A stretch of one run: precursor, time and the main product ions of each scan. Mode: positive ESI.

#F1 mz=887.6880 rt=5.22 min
Ion m/z	rel. int.
887.6925	100
884.8186	3
870.7103	7
870.6657	44
829.5767	2
827.4797	2
638.4457	2
603.4745	3
603.4115	92
491.2945	6
321.2511	2
277.2092	5
184.0738	3
177.1179	3

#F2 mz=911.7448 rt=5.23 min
Ion m/z	rel. int.
911.7450	100
894.7211	29
599.4346	92
465.3284	2
407.3014	2
349.2589	4
291.2178	4
233.1756	8
175.1340	7
117.0892	2

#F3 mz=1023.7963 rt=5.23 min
Ion m/z	rel. int.
1023.7919	70
1005.6950	21
1005.6386	7
697.5651	6
697.5184	100
681.5631	3
675.5563	32
675.5236	17
638.4568	20
519.5212	5
519.4831	19
184.0808	13
104.1041	2

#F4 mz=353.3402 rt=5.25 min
Ion m/z	rel. int.
311.0268	4
311.0052	8
293.0060	87
285.2835	12
250.9952	16
233.9894	5
232.9875	100
195.0343	12
148.8875	27
146.8775	14
100.1108	5
69.0720	17
59.0626	8

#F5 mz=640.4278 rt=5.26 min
Ion m/z	rel. int.
640.4282	57
623.4060	3
623.3181	55
567.2719	2
567.2486	4
566.2556	2
511.1871	8
510.1995	2
446.3904	3
429.3723	26
367.2475	2
195.0352	100
165.0917	23
116.9683	7

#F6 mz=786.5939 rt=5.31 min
Ion m/z	rel. int.
786.5947	100
769.4913	1
728.6168	2
728.5250	41
642.4442	2
184.0747	17

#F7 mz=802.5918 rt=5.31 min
Ion m/z	rel. int.
802.5989	53
784.6394	4
784.5817	100
740.5112	21
740.4688	3
723.5293	7
664.4778	4
608.4669	3
504.3194	5
504.2899	8
445.2114	6
444.2400	5
444.2172	6
184.0735	39

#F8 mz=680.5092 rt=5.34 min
Ion m/z	rel. int.
680.5123	100
663.4514	25
607.3969	9
551.3320	6
495.2639	6
439.1980	1
383.1483	1
186.0799	3
185.0784	6
184.0741	20
59.0634	3

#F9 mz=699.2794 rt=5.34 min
Ion m/z	rel. int.
697.5513	69
697.5103	34
697.3258	23
675.5086	38
640.4937	44
640.4513	62
638.4409	37
540.4787	51
514.4625	30
467.2714	38
256.9977	100
195.0387	18
184.0800	49
184.0675	55

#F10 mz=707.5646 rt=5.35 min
Ion m/z	rel. int.
707.5676	100
648.4915	28
524.5066	18
518.4968	2
500.4834	1
494.4953	3
474.4514	1
195.0357	1
184.0892	1
184.0765	1

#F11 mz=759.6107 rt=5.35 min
Ion m/z	rel. int.
759.6047	18
701.5587	100
184.0740	30

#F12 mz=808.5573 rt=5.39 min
Ion m/z	rel. int.
808.5605	100
790.5723	2
790.5362	2
746.5349	3
723.5433	45
664.4707	15
664.4377	2
663.4792	7
662.4764	3
649.5280	3
643.4263	3
540.4706	7
185.0770	2
184.0741	11

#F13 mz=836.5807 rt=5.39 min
Ion m/z	rel. int.
836.5892	28
778.5402	100
776.4917	9
184.0729	12

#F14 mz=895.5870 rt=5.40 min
Ion m/z	rel. int.
895.5862	18
701.5583	100
184.0716	20

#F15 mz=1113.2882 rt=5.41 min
Ion m/z	rel. int.
1083.3330	18
1082.3323	51
1082.2788	30
919.5723	17
802.4747	16
724.5662	79
724.5221	61
723.5710	78
723.5479	82
723.5239	100
664.4939	30
664.4433	22
625.5250	28
625.5065	28

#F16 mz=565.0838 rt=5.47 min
Ion m/z	rel. int.
565.0797	9
371.0556	100
353.0449	4
329.0082	12
311.0012	5
268.9498	3
195.0353	26
116.9700	3

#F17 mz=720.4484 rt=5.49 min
Ion m/z	rel. int.
718.1341	5
712.5494	3
687.3615	3
661.4031	3
621.3511	100
528.4890	3
428.3629	11
184.0738	16
100.1109	10

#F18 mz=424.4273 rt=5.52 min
Ion m/z	rel. int.
424.4276	16
418.2016	8
407.3306	9
394.2788	6
373.2637	4
364.7601	26
364.2584	100
355.7530	6
355.2501	27
250.2502	8
239.1504	10
222.0196	7
162.9457	12
59.0627	39

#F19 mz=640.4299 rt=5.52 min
Ion m/z	rel. int.
640.4308	51
623.4058	3
623.3187	38
567.2597	2
511.1896	5
446.4035	4
429.3723	21
195.0356	100
165.0912	21
134.9805	2
116.9685	7

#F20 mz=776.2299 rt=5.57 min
Ion m/z	rel. int.
776.2344	100
741.2029	13
717.4467	14
593.4514	14
503.1062	15
445.1185	23
429.0907	21
371.0987	45
355.0696	51
341.0196	19
281.0512	16
266.9985	9
223.0652	9
184.0741	17

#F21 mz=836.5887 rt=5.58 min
Ion m/z	rel. int.
836.5978	39
778.5351	100
776.5128	2
776.4686	2
712.5285	3
711.5456	3
651.5545	4
651.5311	7
643.4761	2
429.3713	2
195.0331	2
184.0728	17

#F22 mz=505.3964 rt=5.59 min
Ion m/z	rel. int.
505.4033	100
449.1456	4
445.3833	2
445.3684	3
427.0133	2
423.3001	2
205.1351	2
195.0307	2
59.0621	68

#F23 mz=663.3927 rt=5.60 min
Ion m/z	rel. int.
663.3961	49
607.4083	3
551.3253	8
522.4600	6
495.2744	5
469.3976	8
469.3680	36
469.3293	9
469.3128	2
429.3789	3
383.3304	2
369.3386	3
217.0183	100

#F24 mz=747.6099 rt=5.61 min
Ion m/z	rel. int.
747.6000	100
729.5853	5
689.5617	91
491.3547	2
184.0732	49

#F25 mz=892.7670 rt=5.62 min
Ion m/z	rel. int.
892.7617	9
875.5524	17
752.5313	3
615.5251	100
614.5250	29
613.5204	20
446.3989	5
429.3757	24
328.2904	3
327.2899	4
165.0912	15

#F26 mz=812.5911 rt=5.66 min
Ion m/z	rel. int.
812.5851	37
754.5373	100
752.5172	3
627.5284	4
184.0725	16

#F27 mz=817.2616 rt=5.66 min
Ion m/z	rel. int.
817.2583	100
800.5148	7
759.5797	13
752.5200	6
744.4448	5
730.5602	6
730.5250	16
632.3293	6
623.4180	4
371.0550	5
219.1741	13
184.0746	11
179.1078	4
59.0625	10

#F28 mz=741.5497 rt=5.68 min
Ion m/z	rel. int.
741.5519	100
730.5956	1
730.5552	7
730.5274	12
693.4551	2
682.4741	38
569.4668	2
558.4816	20
429.3726	2
184.0719	5
146.9860	1

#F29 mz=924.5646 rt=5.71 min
Ion m/z	rel. int.
924.5664	26
730.5373	100
184.0728	11

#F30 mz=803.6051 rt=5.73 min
Ion m/z	rel. int.
786.5327	31
744.4666	3
730.4699	4
620.4823	2
221.1813	20
220.1787	79
219.1753	100
203.1442	3

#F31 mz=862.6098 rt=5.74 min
Ion m/z	rel. int.
862.6020	24
804.5579	100
577.5239	3
184.0740	12

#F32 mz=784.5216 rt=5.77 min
Ion m/z	rel. int.
782.0979	3
781.5770	5
767.5807	6
766.5554	10
725.4766	6
724.5653	3
643.5019	6
643.4423	3
584.5160	3
219.1740	100
203.1406	6
186.0774	2
185.0824	5
184.0730	48

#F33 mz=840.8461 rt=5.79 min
Ion m/z	rel. int.
782.5609	100
781.5579	11
580.5352	18
579.5381	4
526.2986	2
385.2743	3
184.0733	14

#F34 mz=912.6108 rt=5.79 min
Ion m/z	rel. int.
912.6086	30
868.4555	2
854.5714	100
806.5140	2
718.5423	48
652.5374	13
184.0741	14

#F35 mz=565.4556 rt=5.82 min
Ion m/z	rel. int.
565.4590	29
489.3951	22
429.3755	7
371.0558	100
353.0477	3
329.0099	13
310.9966	6
268.9492	4
195.0368	28
116.9690	4
59.0631	7

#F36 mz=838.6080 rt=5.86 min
Ion m/z	rel. int.
838.6064	14
780.5519	100
184.0735	14

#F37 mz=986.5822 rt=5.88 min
Ion m/z	rel. int.
986.5710	18
792.6116	5
792.5522	100
790.0142	2
259.1717	2
184.0726	11

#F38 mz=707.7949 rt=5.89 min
Ion m/z	rel. int.
705.3276	3
703.6141	3
703.5764	9
703.5402	3
689.5677	9
685.5460	3
502.4967	4
188.0867	3
187.0805	16
186.0775	76
185.0770	51
184.0736	100
125.0006	5
86.0961	3

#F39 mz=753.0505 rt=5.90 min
Ion m/z	rel. int.
753.0513	8
743.4631	19
726.5703	9
725.5565	100
704.5718	7
704.5541	3
703.5757	68
667.4991	5
666.4836	26
620.4675	4
619.4957	3
619.4623	14
542.4877	16
184.0739	41

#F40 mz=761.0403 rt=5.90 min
Ion m/z	rel. int.
761.0406	30
703.5725	100
478.3276	3
184.0733	29

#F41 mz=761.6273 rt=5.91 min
Ion m/z	rel. int.
761.6204	13
703.5757	100
184.0738	29

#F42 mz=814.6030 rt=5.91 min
Ion m/z	rel. int.
814.6031	18
756.5551	100
184.0735	14

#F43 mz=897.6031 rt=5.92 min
Ion m/z	rel. int.
897.6074	19
703.5759	100
184.0741	21

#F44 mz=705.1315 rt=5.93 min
Ion m/z	rel. int.
686.5668	2
186.0779	5
185.0769	25
184.0742	100
125.0004	4
86.0976	2

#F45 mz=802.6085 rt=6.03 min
Ion m/z	rel. int.
744.5545	100
743.4582	7
619.4662	8
219.1738	3
184.0737	16

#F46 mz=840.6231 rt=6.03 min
Ion m/z	rel. int.
840.6180	17
782.5687	100
184.0738	13

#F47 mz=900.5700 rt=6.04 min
Ion m/z	rel. int.
900.5662	30
706.5358	100
184.0735	12

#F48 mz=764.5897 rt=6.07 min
Ion m/z	rel. int.
706.5401	72
623.5050	100
337.2741	10
184.0736	26

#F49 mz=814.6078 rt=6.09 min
Ion m/z	rel. int.
756.5554	100
754.5385	4
673.5190	4
629.5408	27
628.5398	7
627.5351	4
184.0738	16

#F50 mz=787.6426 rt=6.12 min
Ion m/z	rel. int.
729.5870	100
727.5710	10
550.3307	2
478.3238	2
185.0758	3
184.0725	53

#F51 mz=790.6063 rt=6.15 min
Ion m/z	rel. int.
790.6019	22
732.5535	100
404.3888	3
369.3519	12
184.0737	16

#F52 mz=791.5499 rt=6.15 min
Ion m/z	rel. int.
733.5579	100
732.5576	8
405.3940	3
404.3893	2
370.3547	6
369.3537	7
185.0758	2
184.0733	15

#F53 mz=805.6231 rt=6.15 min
Ion m/z	rel. int.
803.9743	3
784.5792	2
782.5727	17
769.4819	3
746.4874	17
645.4948	2
645.4726	2
622.4879	15
621.4893	4
599.4890	2
526.3156	2
184.0732	100
146.9836	3

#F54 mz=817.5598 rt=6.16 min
Ion m/z	rel. int.
810.5833	5
809.5828	10
808.5817	10
807.5688	15
806.5679	100
769.4758	18
645.4848	13
623.4969	3
550.3273	2
496.3346	2
478.3312	2
184.0727	26

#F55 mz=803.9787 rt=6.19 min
Ion m/z	rel. int.
785.5815	2
784.5704	26
783.5677	100
782.5695	80
745.4682	4
621.4836	5
603.5298	4
185.0747	9
184.0718	72

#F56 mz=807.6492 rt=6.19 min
Ion m/z	rel. int.
804.9856	25
624.5010	4
551.3297	3
497.3425	5
496.3394	4
185.0750	38
184.9623	7
184.8651	2
184.8498	5
184.0727	100
166.0622	2
124.9998	11
86.0972	5

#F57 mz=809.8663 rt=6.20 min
Ion m/z	rel. int.
807.5662	3
806.9825	8
806.5696	2
187.0799	3
186.0771	23
185.0756	38
184.0730	100
124.9995	4

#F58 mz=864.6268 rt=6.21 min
Ion m/z	rel. int.
864.6194	12
806.5656	100
184.0729	12

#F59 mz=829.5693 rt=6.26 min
Ion m/z	rel. int.
808.5525	7
807.5665	7
806.5833	9
784.5753	8
783.5771	6
771.5712	15
771.5426	8
770.4835	100
770.4273	7
646.4899	90
645.5146	7
645.4803	7
624.4994	12
184.0741	35

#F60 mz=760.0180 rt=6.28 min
Ion m/z	rel. int.
757.1395	6
186.0778	4
185.0762	33
184.9630	2
184.0736	100
125.0002	9
86.0978	4

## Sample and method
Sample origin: Homo sapiens
Material: fasted plasma
Clinical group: bipolar disorder (type I)
Method: positive mode QTOF
Title: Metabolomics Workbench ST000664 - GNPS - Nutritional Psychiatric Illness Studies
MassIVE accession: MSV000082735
